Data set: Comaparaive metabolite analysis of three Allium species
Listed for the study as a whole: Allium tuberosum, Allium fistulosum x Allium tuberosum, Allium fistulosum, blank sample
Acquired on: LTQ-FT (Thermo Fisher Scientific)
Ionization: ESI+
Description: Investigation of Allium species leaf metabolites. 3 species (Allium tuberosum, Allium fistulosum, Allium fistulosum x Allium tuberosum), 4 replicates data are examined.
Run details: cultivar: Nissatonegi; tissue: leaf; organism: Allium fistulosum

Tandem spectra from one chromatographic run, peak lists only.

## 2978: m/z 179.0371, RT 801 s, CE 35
dominant (> 60 %): 161.054
major (25–60 %): 72.990 89.119 133.096
minor (5–25 %): 99.027 115.035 143.056

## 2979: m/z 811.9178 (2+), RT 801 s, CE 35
dominant (> 60 %): 736.843
major (25–60 %): 680.544 737.661
minor (5–25 %): 666.569 679.871 723.022 788.536 794.029 802.198 1066.448 1164.650 1165.573 1166.571 1222.629
trace (≤ 5 %): 665.827 681.463 728.588 789.515 793.328 995.387 1065.416

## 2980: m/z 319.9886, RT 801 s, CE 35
dominant (> 60 %): 274.138 278.915 302.148
major (25–60 %): 231.911 273.196
minor (5–25 %): 204.109 215.039 229.953 236.875 248.035 256.988 260.978 261.721 264.193 275.252 275.958 284.264 296.944 301.068 305.075 310.836
trace (≤ 5 %): 131.085 144.981 185.087 197.169 255.086 257.850 277.155

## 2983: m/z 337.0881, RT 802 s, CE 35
dominant (> 60 %): 246.983
major (25–60 %): 157.085
minor (5–25 %): 129.020
trace (≤ 5 %): 229.084 318.950

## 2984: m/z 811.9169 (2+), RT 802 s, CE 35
dominant (> 60 %): 736.771
major (25–60 %): 680.285 737.531
minor (5–25 %): 666.297 681.040 722.845 723.655 728.165 788.579 793.787 802.175 995.444 1066.500 1164.539 1165.594 1166.624 1222.531
trace (≤ 5 %): 667.116 789.555 1065.496

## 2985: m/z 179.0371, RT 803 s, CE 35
dominant (> 60 %): 91.057
major (25–60 %): 161.079
minor (5–25 %): 73.038 99.056 133.021

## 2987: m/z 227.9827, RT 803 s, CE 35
dominant (> 60 %): 187.028
major (25–60 %): 182.104
minor (5–25 %): 110.021 165.844 180.104 184.124 204.987 210.158 210.922
trace (≤ 5 %): 95.106 156.044 168.932 218.788

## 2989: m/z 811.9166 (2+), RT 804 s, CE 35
dominant (> 60 %): 736.975
major (25–60 %): 680.254
minor (5–25 %): 666.203 680.893 722.868 738.070 788.328 789.075 793.749 802.190 1066.533 1164.557 1165.572 1222.581
trace (≤ 5 %): 666.973 681.497 723.623 728.193 995.532 1166.588

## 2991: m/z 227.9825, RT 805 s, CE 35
dominant (> 60 %): 187.035
minor (5–25 %): 110.065 180.016 182.110 184.169 210.061
trace (≤ 5 %): 88.108 169.083 205.035

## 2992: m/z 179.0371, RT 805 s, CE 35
dominant (> 60 %): 91.041
major (25–60 %): 161.026
minor (5–25 %): 73.029 89.090 99.132 132.976
trace (≤ 5 %): 115.113

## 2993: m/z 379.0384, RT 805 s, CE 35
dominant (> 60 %): 310.999
major (25–60 %): 310.006

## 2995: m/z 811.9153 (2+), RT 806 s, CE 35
dominant (> 60 %): 737.136
major (25–60 %): 680.381
minor (5–25 %): 666.304 722.846 723.607 736.425 788.372 789.072 793.695 802.204 1066.540 1164.614 1165.562 1166.572 1222.549
trace (≤ 5 %): 681.500 728.191 1065.527

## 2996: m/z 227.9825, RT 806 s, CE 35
dominant (> 60 %): 186.957
minor (5–25 %): 166.084 180.051 182.028 183.982 204.883 210.051
trace (≤ 5 %): 102.109 191.146 209.138

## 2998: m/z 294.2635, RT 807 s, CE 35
dominant (> 60 %): 249.041
minor (5–25 %): 204.097 252.954 276.032
trace (≤ 5 %): 231.094

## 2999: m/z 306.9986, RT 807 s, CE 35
dominant (> 60 %): 265.864
minor (5–25 %): 130.029 261.111 288.986
trace (≤ 5 %): 260.117

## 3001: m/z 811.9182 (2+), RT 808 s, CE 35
dominant (> 60 %): 736.965
major (25–60 %): 680.438
minor (5–25 %): 666.240 722.871 737.967 788.367 788.977 793.694 802.187 1164.732 1165.602
trace (≤ 5 %): 667.025 681.535 723.534 728.088 794.619 995.520 1065.480 1066.518 1166.596 1222.620

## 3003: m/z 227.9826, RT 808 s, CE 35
dominant (> 60 %): 186.938
minor (5–25 %): 180.115 182.019 184.167 204.884 210.040 212.180
trace (≤ 5 %): 166.131 169.080 200.112

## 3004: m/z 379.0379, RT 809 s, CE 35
dominant (> 60 %): 310.993
major (25–60 %): 309.995

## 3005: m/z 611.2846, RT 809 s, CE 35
dominant (> 60 %): 398.235 449.215
major (25–60 %): 397.235 448.210 578.216
minor (5–25 %): 195.051 196.163 236.249 237.241 365.215 366.217 368.138 369.173 399.213 436.210 437.069 450.230 579.318
trace (≤ 5 %): 367.166 438.299 593.226

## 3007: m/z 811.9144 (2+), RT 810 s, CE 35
dominant (> 60 %): 736.800
major (25–60 %): 680.293 737.510 788.607
minor (5–25 %): 666.571 681.059 722.982 794.147 802.192 1066.486 1164.650 1165.568 1166.557 1222.541
trace (≤ 5 %): 665.836 727.888 728.642 793.505 995.439 1065.529 1067.469 1221.553 1223.542

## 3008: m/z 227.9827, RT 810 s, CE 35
dominant (> 60 %): 186.896
minor (5–25 %): 179.997 182.137 207.233 210.044
trace (≤ 5 %): 184.166 200.083 205.147

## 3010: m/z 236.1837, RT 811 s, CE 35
dominant (> 60 %): 166.094
minor (5–25 %): 151.107

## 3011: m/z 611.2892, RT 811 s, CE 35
dominant (> 60 %): 398.271 449.192
major (25–60 %): 397.226 448.165 578.240
minor (5–25 %): 195.103 196.138 236.185 365.230 366.230 368.208 369.251 399.387 436.246 437.159 450.206 579.223
trace (≤ 5 %): 237.209 367.322 593.210

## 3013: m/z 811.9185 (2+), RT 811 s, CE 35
dominant (> 60 %): 737.029
major (25–60 %): 680.625
minor (5–25 %): 666.295 680.015 681.606 723.133 738.014 788.579 794.138 802.215 1066.498 1165.554 1166.609 1222.646
trace (≤ 5 %): 728.236 793.286 995.513 1067.352 1164.587 1223.463

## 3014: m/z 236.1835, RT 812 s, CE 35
dominant (> 60 %): 166.084
minor (5–25 %): 151.170
trace (≤ 5 %): 221.188

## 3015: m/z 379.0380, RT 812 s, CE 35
dominant (> 60 %): 310.978
major (25–60 %): 309.965

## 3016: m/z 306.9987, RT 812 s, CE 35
dominant (> 60 %): 265.838
minor (5–25 %): 130.089 261.096 289.009

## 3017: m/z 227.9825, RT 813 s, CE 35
dominant (> 60 %): 186.982
minor (5–25 %): 87.987 166.195 180.099 182.048 205.125 207.210 209.986
trace (≤ 5 %): 102.054 183.955 200.215 207.921 211.042

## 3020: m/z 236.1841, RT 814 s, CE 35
dominant (> 60 %): 86.122 166.098
minor (5–25 %): 151.176
trace (≤ 5 %): 221.097

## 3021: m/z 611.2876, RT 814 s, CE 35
dominant (> 60 %): 398.296 449.226
major (25–60 %): 397.355 448.248 578.172
minor (5–25 %): 195.077 196.074 236.155 365.231 366.247 368.217 369.257 399.266 436.220 437.194 450.286 579.405 593.229
trace (≤ 5 %): 237.167 367.310 435.248 592.224

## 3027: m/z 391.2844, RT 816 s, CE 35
dominant (> 60 %): 149.072
minor (5–25 %): 167.079 279.074 319.655 345.825 373.114
trace (≤ 5 %): 260.721 308.133 351.206 374.076

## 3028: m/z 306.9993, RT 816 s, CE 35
dominant (> 60 %): 265.861
minor (5–25 %): 130.077 261.040 283.307 289.119

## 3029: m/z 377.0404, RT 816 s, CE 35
dominant (> 60 %): 308.971
major (25–60 %): 307.998

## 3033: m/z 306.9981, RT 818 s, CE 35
dominant (> 60 %): 265.861
minor (5–25 %): 261.029
trace (≤ 5 %): 130.121

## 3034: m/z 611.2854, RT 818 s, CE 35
dominant (> 60 %): 398.232 449.239
major (25–60 %): 397.195 399.260 448.255 450.269 578.191
minor (5–25 %): 194.962 196.148 236.215 366.369 368.225 369.172 436.359 437.137 438.166 579.342 593.416
trace (≤ 5 %): 237.238 365.388 367.153 433.925 592.332

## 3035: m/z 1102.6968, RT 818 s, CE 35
dominant (> 60 %): 665.241 666.270
major (25–60 %): 648.327 1084.669
minor (5–25 %): 339.278 340.262 485.236 486.384 487.407 504.935 608.327 647.345 891.861 893.485 1043.934 1044.548
trace (≤ 5 %): 505.600 537.319 599.369 607.384 633.316 745.994 834.318 835.323 892.610 971.637 989.496 1083.575

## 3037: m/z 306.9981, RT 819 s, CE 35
dominant (> 60 %): 265.975
minor (5–25 %): 130.121 261.187 289.000

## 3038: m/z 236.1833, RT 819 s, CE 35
dominant (> 60 %): 166.087
minor (5–25 %): 151.173
trace (≤ 5 %): 221.184

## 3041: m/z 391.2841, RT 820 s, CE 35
dominant (> 60 %): 149.102
major (25–60 %): 167.074 279.009
minor (5–25 %): 373.106
trace (≤ 5 %): 229.053 260.095 331.369 344.994 347.371 357.144 375.801

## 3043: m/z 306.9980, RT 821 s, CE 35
dominant (> 60 %): 265.907
minor (5–25 %): 130.125 261.108 289.050

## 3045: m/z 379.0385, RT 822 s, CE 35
dominant (> 60 %): 311.040
major (25–60 %): 309.991

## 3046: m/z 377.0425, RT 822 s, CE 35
dominant (> 60 %): 308.925
major (25–60 %): 307.934

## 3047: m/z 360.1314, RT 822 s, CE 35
dominant (> 60 %): 180.951
minor (5–25 %): 117.106 135.058 342.060 342.754
trace (≤ 5 %): 163.121 318.913

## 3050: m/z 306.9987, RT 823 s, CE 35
dominant (> 60 %): 265.859
minor (5–25 %): 130.141 261.141 289.051

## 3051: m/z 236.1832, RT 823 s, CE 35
dominant (> 60 %): 166.110
major (25–60 %): 87.110
minor (5–25 %): 151.041
trace (≤ 5 %): 221.140

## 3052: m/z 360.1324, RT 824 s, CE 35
dominant (> 60 %): 181.044
major (25–60 %): 342.123
minor (5–25 %): 135.123 163.040 342.870
trace (≤ 5 %): 116.141 117.037

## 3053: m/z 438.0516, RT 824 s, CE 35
dominant (> 60 %): 391.848 420.100
major (25–60 %): 213.210 340.004 393.883 396.874
minor (5–25 %): 262.157 275.828 287.067 304.365 322.042 323.326 333.199 342.003 347.144 348.039 358.416 360.058 373.102 375.014 378.111 383.922 392.459 395.051 419.125 421.049 423.033 427.296

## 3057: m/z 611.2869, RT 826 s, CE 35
dominant (> 60 %): 398.268 449.213
major (25–60 %): 397.211 448.219 578.200
minor (5–25 %): 195.129 196.210 236.172 365.268 366.227 368.188 369.188 399.261 436.157 437.130 450.240 579.268
trace (≤ 5 %): 237.224 367.256 593.367

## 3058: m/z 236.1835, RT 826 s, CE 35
dominant (> 60 %): 86.110 166.163
minor (5–25 %): 151.094
trace (≤ 5 %): 221.200

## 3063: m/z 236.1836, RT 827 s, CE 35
dominant (> 60 %): 166.113
minor (5–25 %): 151.134

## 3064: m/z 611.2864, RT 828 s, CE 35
dominant (> 60 %): 398.244 449.249
major (25–60 %): 397.267 448.243 578.252
minor (5–25 %): 195.076 196.089 236.157 365.258 366.247 368.237 369.154 399.272 436.230 437.241 450.204 579.279
trace (≤ 5 %): 237.124 367.273 593.274
